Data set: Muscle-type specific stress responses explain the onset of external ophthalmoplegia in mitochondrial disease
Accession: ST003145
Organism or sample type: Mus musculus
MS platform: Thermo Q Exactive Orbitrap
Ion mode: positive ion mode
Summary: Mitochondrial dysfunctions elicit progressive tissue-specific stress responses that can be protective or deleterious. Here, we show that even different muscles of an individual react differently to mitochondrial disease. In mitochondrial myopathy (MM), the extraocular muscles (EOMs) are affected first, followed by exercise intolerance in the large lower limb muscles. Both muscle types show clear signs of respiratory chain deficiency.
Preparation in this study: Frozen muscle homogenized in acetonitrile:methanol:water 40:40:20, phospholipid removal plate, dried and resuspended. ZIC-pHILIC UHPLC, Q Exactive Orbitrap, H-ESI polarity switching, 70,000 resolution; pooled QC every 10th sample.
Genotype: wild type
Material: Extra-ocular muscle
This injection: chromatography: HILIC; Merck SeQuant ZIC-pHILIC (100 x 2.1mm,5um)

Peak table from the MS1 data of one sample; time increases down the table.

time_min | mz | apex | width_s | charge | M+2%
9.77 | 97.040 | 4.0e5 | 17 | - | -
9.79 | 291.191 | 1.0e6 | 9 | - | -
9.79 | 143.995 | 3.9e5 | 6 | - | -
9.79 | 322.107 | 3.6e5 | 9 | - | -
9.79 | 146.081 | 3.1e5 | 16 | - | -
9.81 | 160.142 | 1.6e6 | 19 | - | -
9.81 | 138.066 | 1.5e6 | 41 | - | -
9.81 | 144.102 | 9.8e5 | 12 | - | -
9.81 | 113.107 | 6.1e5 | 22 | - | -
9.81 | 122.081 | 5.7e5 | 12 | - | -
9.81 | 81.045 | 4.9e5 | 50 | - | -
9.81 | 149.117 | 3.0e5 | 6 | - | -
9.83 | 112.076 | 3.6e5 | 13 | - | -
9.85 | 136.062 | 6.3e5 | 17 | - | -
9.85 | 378.133 | 1.9e5 | 13 | - | -
9.87 | 119.090 | 2.0e6 | 7 | - | -
9.87 | 596.216 | 1.1e6 | 13 | 1 | -
9.87 | 123.040 | 5.2e5 | 36 | - | -
9.87 | 407.206 | 3.0e5 | 41 | - | -
9.87 | 338.341 | 1.9e5 | 12 | - | -
9.87 | 60.058 | 1.6e5 | 9 | - | -
9.87 | 167.107 | 1.5e5 | 28 | - | -
9.87 | 220.064 | 1.2e5 | 8 | - | -
9.89 | 201.016 | 1.9e6 | 12 | - | -
9.89 | 139.018 | 5.2e5 | 20 | - | -
9.89 | 150.112 | 4.8e5 | 44 | - | -
9.89 | 133.061 | 4.6e5 | 16 | - | -
9.89 | 173.173 | 4.3e5 | 19 | - | -
9.89 | 228.196 | 2.6e5 | 38 | - | -
9.91 | 239.139 | 1.5e6 | 43 | - | -
9.91 | 97.991 | 3.7e5 | 10 | - | -
9.91 | 158.154 | 3.6e5 | 30 | - | -
9.91 | 666.131 | 3.5e5 | 13 | 1 | -
9.91 | 156.102 | 3.4e5 | 13 | - | -
9.91 | 286.140 | 2.5e5 | 10 | - | -
9.91 | 331.002 | 2.0e5 | 14 | - | -
9.91 | 63.787 | 1.7e5 | 8 | - | -
9.91 | 230.122 | 1.6e5 | 30 | - | -
9.91 | 63.786 | 1.1e5 | 9 | - | -
9.91 | 207.098 | 9.6e4 | 12 | - | -
9.91 | 67.029 | 9.5e4 | 12 | - | -
9.93 | 70.065 | 4.5e5 | 5 | - | -
9.93 | 193.143 | 3.1e5 | 45 | - | -
9.93 | 204.123 | 2.9e5 | 22 | - | -
9.93 | 212.084 | 2.8e5 | 12 | - | -
9.93 | 276.155 | 1.8e5 | 13 | - | -
9.93 | 82.065 | 9.7e4 | 8 | - | -
9.93 | 228.232 | 9.6e4 | 14 | - | -
9.95 | 315.158 | 3.6e5 | 21 | - | -
9.95 | 204.087 | 2.1e5 | 12 | - | -
9.95 | 257.153 | 1.6e5 | 17 | - | -
9.95 | 89.060 | 1.2e5 | 15 | - | -
9.95 | 240.054 | 1.2e5 | 6 | - | -
9.95 | 342.202 | 1.2e5 | 12 | - | -
9.95 | 222.170 | 1.1e5 | 7 | - | -
9.95 | 298.097 | 1.0e5 | 12 | - | -
9.95 | 165.091 | 9.7e4 | 15 | - | -
9.97 | 229.118 | 1.2e6 | 35 | - | -
9.97 | 167.048 | 6.6e5 | 14 | - | -
9.97 | 534.204 | 4.7e5 | 12 | - | -
9.97 | 163.133 | 4.5e5 | 34 | - | -
9.97 | 469.096 | 4.3e5 | 15 | - | -
9.97 | 476.198 | 3.4e5 | 14 | - | -
9.97 | 576.099 | 1.8e5 | 10 | - | -
9.97 | 190.119 | 1.6e5 | 13 | - | -
9.97 | 130.050 | 1.5e5 | 19 | - | -
9.97 | 314.084 | 1.2e5 | 6 | - | -
9.97 | 201.112 | 1.1e5 | 7 | - | -
9.97 | 293.106 | 1.1e5 | 10 | - | -
9.97 | 185.117 | 1.0e5 | 26 | - | -
9.99 | 349.117 | 2.0e6 | 22 | - | -
9.99 | 212.091 | 7.8e5 | 12 | - | -
9.99 | 72.081 | 7.2e5 | 31 | - | -
9.99 | 348.070 | 5.8e5 | 15 | - | -
9.99 | 329.005 | 3.8e5 | 52 | - | -
9.99 | 359.088 | 2.3e5 | 8 | - | -
9.99 | 231.097 | 2.2e5 | 30 | - | -
9.99 | 358.170 | 2.1e5 | 10 | - | -
9.99 | 245.113 | 2.1e5 | 8 | - | -
9.99 | 240.142 | 2.0e5 | 33 | - | -
9.99 | 413.176 | 1.8e5 | 8 | - | -
9.99 | 168.077 | 1.8e5 | 12 | - | -
9.99 | 124.059 | 1.1e5 | 10 | - | -
10.01 | 274.092 | 1.4e6 | 12 | 1 | -
10.01 | 194.118 | 5.8e5 | 47 | - | -
10.01 | 544.084 | 5.7e5 | 12 | 1 | -
10.01 | 382.106 | 2.8e5 | 13 | - | -
10.01 | 255.107 | 2.3e5 | 12 | - | -
10.01 | 277.089 | 1.8e5 | 9 | - | -
10.01 | 453.122 | 1.8e5 | 9 | - | -
10.01 | 330.058 | 1.4e5 | 12 | - | -
10.01 | 351.113 | 1.3e5 | 10 | - | -
10.01 | 513.131 | 1.2e5 | 16 | - | -
10.01 | 389.214 | 1.2e5 | 6 | - | -
10.01 | 131.082 | 1.1e5 | 20 | - | -
10.01 | 258.064 | 9.9e4 | 13 | - | -
10.01 | 142.086 | 9.4e4 | 9 | - | -
10.03 | 292.103 | 8.3e5 | 13 | - | -
10.03 | 203.139 | 7.0e5 | 12 | - | -
10.03 | 332.095 | 2.6e5 | 9 | - | -
